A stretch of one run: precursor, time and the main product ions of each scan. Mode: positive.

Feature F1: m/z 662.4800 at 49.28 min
{521.618,100;522.331,5;605.550,35;606.520,33}

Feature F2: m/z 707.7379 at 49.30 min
{184.073,100;185.077,18;186.078,18;187.081,5;354.373,10;355.377,10}

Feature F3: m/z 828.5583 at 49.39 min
{184.111,25;476.550,15;574.524,17;634.881,7;643.773,15;687.815,16;743.869,10;768.769,25;769.935,13;770.807,7;792.850,9;795.933,7;810.833,100;811.809,13}

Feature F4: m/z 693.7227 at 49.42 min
{146.981,8;184.073,82;185.077,13;340.358,22;354.373,100}

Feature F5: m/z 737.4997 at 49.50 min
{184.118,82;597.753,30;637.646,28;653.688,50;661.695,60;662.783,98;675.763,30;679.710,80;680.738,36;681.751,28;693.709,39;719.818,35;720.760,100;721.788,21}

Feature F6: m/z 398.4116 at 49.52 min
{354.372,5;370.404,100;380.389,37}

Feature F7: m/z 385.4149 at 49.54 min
{133.156,18;135.080,17;213.251,24;219.247,23;245.258,25;255.054,16;281.255,14;297.322,38;329.314,28;338.957,33;353.340,14;363.016,16;367.016,100;376.229,18}

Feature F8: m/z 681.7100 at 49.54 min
{343.178,38;475.516,10;579.654,11;605.879,16;607.615,11;618.888,11;621.773,12;623.715,22;625.639,100;636.772,16;649.803,72;663.734,93;664.624,50;673.187,10}

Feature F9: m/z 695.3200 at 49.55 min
{401.665,52;405.877,79;430.665,61;463.913,75;488.153,51;559.776,65;598.967,50;623.547,78;642.326,58;649.763,78;650.687,77;657.001,100;674.833,53;676.786,78}

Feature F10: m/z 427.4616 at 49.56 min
{111.134,5;185.131,52;203.187,16;217.190,17;259.310,10;269.219,78;287.239,19;297.205,26;301.218,11;315.330,100;357.253,6;371.217,14;385.438,5;409.496,82}

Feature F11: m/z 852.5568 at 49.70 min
{184.100,32;306.061,15;340.420,12;711.773,14;713.448,12;739.886,11;740.790,14;750.790,15;751.936,13;792.807,12;793.836,32;794.961,10;816.819,11;834.946,100}

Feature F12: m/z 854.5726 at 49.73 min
{588.705,11;669.811,30;701.026,11;713.815,13;742.078,15;760.744,12;792.081,15;793.721,15;794.974,22;797.019,17;820.983,18;837.000,100;837.856,30;839.374,19}

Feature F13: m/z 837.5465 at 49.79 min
{184.169,8;463.743,8;524.972,9;577.784,23;652.756,32;654.652,8;725.854,22;752.769,100;764.033,13;773.144,8;777.932,9;778.948,8;819.900,37;820.753,7}

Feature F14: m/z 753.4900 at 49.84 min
{146.982,100;147.985,4;184.073,25;364.284,4;389.304,9;390.308,12;547.472,19;548.474,26;569.453,49;570.456,75;693.445,23;694.449,42}

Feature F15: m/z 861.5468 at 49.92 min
{184.073,38;264.268,4;283.019,100;284.022,32;285.023,23;578.520,7;579.524,26;601.510,4}

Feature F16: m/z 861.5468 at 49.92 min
{283.111,24;284.146,8;285.141,6;578.814,5;579.739,10;600.799,6;601.697,39;605.605,4;730.761,100;829.699,4;843.971,8}

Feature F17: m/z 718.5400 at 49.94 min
{184.129,100;311.362,6;416.056,6;435.042,6;449.292,8;521.549,6;618.255,7;662.021,6;670.621,9;671.607,8;674.688,6;675.735,6;700.191,6;700.851,7}

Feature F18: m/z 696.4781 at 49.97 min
{585.480,5;640.588,22;641.574,32;680.609,100}

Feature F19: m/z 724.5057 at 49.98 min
{439.203,23;455.198,10;493.250,9;495.265,30;511.260,100;549.312,7;551.328,10;567.323,72;605.375,6;623.385,21}

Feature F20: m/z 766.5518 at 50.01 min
{95.085,4;109.101,4;155.010,12;184.073,100;185.076,14;186.077,5;211.037,5;567.320,13;623.384,12;766.541,13}

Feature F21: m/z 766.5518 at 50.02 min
{184.217,32;185.129,8;390.330,8;500.658,7;512.002,7;623.693,16;625.871,48;642.802,8;679.755,100;706.737,7;707.742,7;747.877,14;748.863,44;749.778,47}

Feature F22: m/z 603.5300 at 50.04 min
{271.306,6;314.383,100;315.360,46;547.639,6;585.733,11;586.684,8}

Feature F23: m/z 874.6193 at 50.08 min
{195.088,46;196.234,100;689.898,62;817.121,5;856.173,7;856.959,24}

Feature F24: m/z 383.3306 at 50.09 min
{127.150,7;161.201,4;327.250,100;328.169,6}

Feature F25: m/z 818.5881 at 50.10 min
{184.105,21;543.680,13;601.730,23;632.738,12;633.775,34;666.779,17;677.745,15;706.963,14;718.283,20;760.858,37;784.898,24;786.330,24;800.846,100;801.810,29}

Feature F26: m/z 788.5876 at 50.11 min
{184.169,21;601.842,11;602.818,15;603.783,100;730.800,15;770.949,9}

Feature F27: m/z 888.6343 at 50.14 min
{195.105,32;210.263,100;211.214,45;589.533,8;607.945,10;629.755,11;758.869,13;761.056,9;784.149,11;784.851,8;829.870,11;831.917,10;871.330,11;872.115,34}

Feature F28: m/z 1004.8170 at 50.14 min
{326.378,100;511.260,9;567.322,16;623.385,10}

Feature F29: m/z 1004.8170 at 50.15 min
{327.109,6;567.521,11;623.597,41;679.642,100}

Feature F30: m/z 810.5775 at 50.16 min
{184.094,17;306.344,10;505.666,21;625.735,100;647.625,8;650.727,9;651.706,13;652.717,12;668.759,6;669.854,55;695.655,18;752.810,6;792.804,32;793.854,14}

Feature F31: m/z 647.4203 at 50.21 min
{479.235,6;535.297,53;591.359,100;647.422,89}

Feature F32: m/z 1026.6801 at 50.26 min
{520.909,7;521.835,15;522.850,8;540.070,4;864.867,13;1008.964,100}

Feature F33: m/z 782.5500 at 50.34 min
{184.082,100;185.031,20;346.303,7;611.234,5;641.660,37;647.621,20;670.805,6;695.557,36;722.853,4;723.855,6;724.766,5;763.817,6;764.800,30;765.729,7}

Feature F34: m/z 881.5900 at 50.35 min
{287.137,23;741.890,37;742.954,61;768.911,100;769.948,85;774.768,17;781.559,20;787.941,23;805.879,20;822.257,20;823.902,25;862.935,24;864.020,94;865.038,20}

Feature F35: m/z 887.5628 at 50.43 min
{147.915,13;184.073,90;199.935,16;230.822,12;283.019,62;284.023,28;285.023,18;333.397,15;627.534,100;665.532,13;674.677,14;745.111,15;845.577,15;846.576,13}

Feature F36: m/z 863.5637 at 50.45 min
{520.675,11;521.749,31;538.841,5;539.798,6;577.739,5;581.499,4;603.828,16;731.789,13;732.852,39;831.755,5;845.810,100}

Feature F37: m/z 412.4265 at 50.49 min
{142.123,7;282.315,14;300.326,100;326.377,4;338.343,7;338.376,7;351.364,4;370.403,8;382.405,6;383.408,5;384.412,6;394.404,30}

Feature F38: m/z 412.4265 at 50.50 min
{142.168,28;156.198,11;299.778,19;301.335,100;325.380,10;340.245,21;341.271,9;350.859,6;355.773,41;356.934,18;365.679,18;380.667,12;385.325,12;396.686,9}

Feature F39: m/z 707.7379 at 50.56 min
{184.171,100;356.172,44;356.969,7;459.461,8;525.748,6;645.864,5;648.687,9;649.708,12;650.737,9;652.707,7;663.657,17;690.173,19;690.900,35;691.846,16}

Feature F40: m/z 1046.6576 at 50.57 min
{498.528,6;499.597,5;884.911,100;885.919,29}

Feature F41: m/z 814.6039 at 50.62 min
{184.181,60;627.931,10;628.766,19;629.774,100;673.904,4;702.965,6;755.719,7;756.849,10;768.764,5;782.942,8;796.919,22}

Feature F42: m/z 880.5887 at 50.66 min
{326.808,40;527.718,100;603.830,81;638.099,45;673.078,57;698.609,52;737.054,62;748.867,32;768.961,41;774.136,44;822.730,58;846.057,35;863.168,42;863.988,41}

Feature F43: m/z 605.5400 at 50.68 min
{251.272,12;529.787,14;530.806,100;531.777,34;547.759,15;548.891,33;549.674,58;569.823,13;586.848,18;587.829,64}

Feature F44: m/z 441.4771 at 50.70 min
{189.119,9;203.244,12;231.194,81;232.017,4;273.305,78;315.312,5;413.467,9;423.454,100;424.490,14}

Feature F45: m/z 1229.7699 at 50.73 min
{310.206,34;659.552,32;801.644,37;827.592,25;969.384,28;974.230,40;1027.537,31;1090.214,37;1100.269,44;1116.189,42;1117.277,100;1170.152,44;1187.588,35;1212.470,48}

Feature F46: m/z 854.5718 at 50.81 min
{184.207,18;575.760,32;585.778,16;588.862,18;695.684,17;734.746,14;743.002,19;794.773,24;795.803,15;796.994,16;821.059,33;836.377,32;837.030,100;837.815,22}

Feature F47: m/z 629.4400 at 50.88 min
{340.414,100;517.599,14;571.776,10;573.662,6;592.810,7;593.879,8;610.956,23;611.827,37}

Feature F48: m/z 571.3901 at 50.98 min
{288.028,4;512.927,4;513.766,5;514.545,8;515.570,100;535.807,6;536.763,4;552.702,51;553.650,71;554.687,12}

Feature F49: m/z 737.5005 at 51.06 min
{109.861,7;184.073,100;185.076,15;257.276,6;261.189,7;385.445,6;415.894,7;433.984,6;446.234,7;603.522,7;605.383,10;639.437,21;661.436,13;696.571,7}

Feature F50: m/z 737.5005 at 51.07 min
{184.129,24;551.834,8;552.767,40;639.710,27;650.691,4;657.224,5;673.742,5;678.334,6;679.626,100;680.659,6;681.761,6;720.010,24}

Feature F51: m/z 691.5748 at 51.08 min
{184.092,100;550.761,4;673.790,11}

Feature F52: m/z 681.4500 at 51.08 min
{264.267,7;494.251,9;495.256,14;496.266,5;497.274,6;549.310,5;550.316,33;551.318,76;606.378,21;607.381,100;663.443,48}

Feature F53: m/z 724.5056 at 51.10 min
{493.250,5;495.265,5;549.312,41;551.328,9;605.375,100;607.390,5;661.437,92;679.447,9}

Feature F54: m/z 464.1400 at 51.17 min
{109.102,7;149.044,13;150.045,6;225.046,7;341.018,6;343.015,36;353.702,5;359.030,17;360.030,12;361.025,100;431.087,30}

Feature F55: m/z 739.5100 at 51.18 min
{184.180,6;475.373,7;598.670,41;641.691,6;648.614,6;680.675,19;681.685,22;694.756,6;720.891,5;722.428,100}

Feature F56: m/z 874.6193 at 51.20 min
{195.106,41;196.196,99;581.690,5;604.876,5;679.744,18;680.761,10;689.893,100;756.887,6;757.889,27;762.102,5;762.938,7;814.854,5;839.917,5;856.967,20}

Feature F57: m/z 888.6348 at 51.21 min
{210.259,100;211.271,32;287.240,9;603.738,57;629.789,14;680.787,7;758.913,15;778.144,12;831.821,13;857.679,6;871.222,13;872.006,21;872.755,10;875.863,16}

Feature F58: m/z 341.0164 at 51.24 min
{91.058,2;324.987,38;341.018,100}

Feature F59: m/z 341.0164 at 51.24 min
{325.079,100;325.975,7}

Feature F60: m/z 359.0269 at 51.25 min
{95.127,53;161.945,45;205.219,57;251.290,29;261.305,27;261.922,15;314.364,22;316.354,18;317.335,66;324.337,22;327.195,25;342.404,93;343.095,100}

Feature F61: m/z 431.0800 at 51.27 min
{149.045,26;151.041,10;167.055,12;173.096,18;174.099,12;201.127,100;202.131,91;219.138,8;220.141,9;244.178,8;343.015,34;359.029,14;360.029,12;361.026,83}

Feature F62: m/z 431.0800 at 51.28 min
{341.192,35;342.172,67;343.104,100;343.728,9}

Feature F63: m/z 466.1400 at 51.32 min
{449.255,100}

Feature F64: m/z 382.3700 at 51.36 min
{123.158,56;125.149,100;129.973,10;137.163,83;151.163,61;193.203,31;211.113,12;325.788,15;327.335,12;328.311,13;336.833,19;341.109,24}

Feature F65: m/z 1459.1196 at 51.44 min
{703.796,50;756.806,77;770.818,7;939.861,100}

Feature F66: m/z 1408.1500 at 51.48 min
{703.833,80;704.828,100;705.793,25;718.928,4;886.906,50;887.932,80;888.894,23}

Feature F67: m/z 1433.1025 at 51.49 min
{703.748,62;730.733,84;744.773,9;913.790,100}

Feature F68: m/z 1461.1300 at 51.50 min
{703.806,42;704.840,41;705.820,10;730.797,10;756.804,56;757.804,71;758.824,16;770.819,6;771.817,9;939.869,67;940.894,100;941.875,28}

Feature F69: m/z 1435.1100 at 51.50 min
{703.811,45;704.810,50;705.798,10;730.745,59;731.773,66;732.807,16;744.781,6;745.805,9;913.864,70;914.864,100;915.863,28}

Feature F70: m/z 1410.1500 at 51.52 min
{184.073,100;185.077,24;186.078,11}

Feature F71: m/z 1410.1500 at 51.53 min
{703.842,37;704.856,95;705.823,100;706.807,52;707.770,7;718.841,5;719.864,4;886.877,14;887.924,52;888.922,85;889.904,56;890.895,11}

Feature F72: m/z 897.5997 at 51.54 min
{559.705,47;566.974,25;703.876,25;729.827,31;756.841,65;780.766,98;783.422,34;796.215,23;817.621,24;839.910,46;848.108,23;866.039,66;875.139,58;879.836,100}

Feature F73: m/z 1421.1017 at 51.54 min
{703.758,58;717.831,4;718.742,75;732.708,8;901.820,100}

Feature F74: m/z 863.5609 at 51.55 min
{520.789,12;521.782,18;539.822,5;574.040,5;603.792,23;683.875,4;732.877,20;751.901,5;766.486,4;845.857,100;846.827,8}

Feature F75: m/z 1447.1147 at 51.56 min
{703.756,56;704.783,21;718.745,4;744.762,83;745.788,35;758.873,7;927.827,100;928.849,43}

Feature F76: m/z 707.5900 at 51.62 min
{184.073,100;185.077,43;186.077,47;187.081,12}

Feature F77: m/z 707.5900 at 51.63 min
{184.088,100;185.131,46;186.110,48;187.069,11;688.897,21;689.859,15}

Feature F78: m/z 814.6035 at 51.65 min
{184.105,10;627.684,11;628.801,19;629.737,100;702.734,4;729.907,4;756.789,19;758.482,5;796.736,15;797.762,6}

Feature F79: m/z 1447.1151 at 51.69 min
{703.796,54;744.785,74;758.779,7;927.833,100}

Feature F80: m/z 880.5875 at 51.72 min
{233.260,37;311.188,18;569.111,27;583.856,32;603.672,22;625.675,31;768.848,23;790.628,43;805.563,57;808.972,17;845.891,23;848.969,65;862.997,100;863.906,23}

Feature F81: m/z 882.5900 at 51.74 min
{507.449,21;556.708,20;575.663,28;603.866,29;627.783,35;672.440,31;714.417,34;732.425,29;739.659,25;743.806,21;791.011,29;822.725,25;860.317,43;864.765,100}

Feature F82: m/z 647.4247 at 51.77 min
{479.236,10;535.299,66;536.302,21;591.361,100;592.365,37;593.367,4;647.424,80}

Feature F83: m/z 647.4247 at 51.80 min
{535.574,17;591.609,100;592.569,9}

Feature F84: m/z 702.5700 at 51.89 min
{184.128,100;364.374,5;590.737,4;645.775,4;683.861,12;684.762,12;685.811,8}

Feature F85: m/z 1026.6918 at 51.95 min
{522.727,21;540.692,100;702.830,24;863.827,4;864.841,44}

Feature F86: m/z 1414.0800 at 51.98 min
{706.962,100;707.797,95;708.712,22;720.785,12;721.803,15;889.883,4;890.896,6}

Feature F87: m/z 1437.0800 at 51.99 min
{706.800,93;707.755,37;720.813,13;721.815,5;730.786,100;731.744,41;744.788,13;745.793,6;889.825,5;913.819,5;1378.360,4}

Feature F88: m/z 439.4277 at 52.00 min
{115.135,100;153.192,12;171.169,63;171.844,7;185.162,62;185.863,6;200.190,34;201.110,5;383.405,6;411.674,6}

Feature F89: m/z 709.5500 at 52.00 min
{184.073,100;185.077,35;186.078,26}

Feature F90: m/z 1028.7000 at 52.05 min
{522.754,12;523.695,17;524.675,23;540.704,50;541.742,100;542.740,85;702.902,15;703.909,19;704.840,38;864.968,12;865.958,31;866.886,78;916.306,5;1011.080,12}

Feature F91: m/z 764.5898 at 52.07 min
{578.644,11;579.767,5;580.719,22;706.782,9;707.780,100}

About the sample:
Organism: Homo sapiens
MS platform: LTQ Orbitrap Velos
Preparation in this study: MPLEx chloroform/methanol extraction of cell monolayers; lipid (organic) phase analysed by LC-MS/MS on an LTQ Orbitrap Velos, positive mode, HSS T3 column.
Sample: method: lipidomics LC-MS/MS positive mode, HSS T3 column, LTQ Orbitrap Velos; material: primary human airway epithelial cells; time: 36 h; treatment: icMERS-CoV infection
Title: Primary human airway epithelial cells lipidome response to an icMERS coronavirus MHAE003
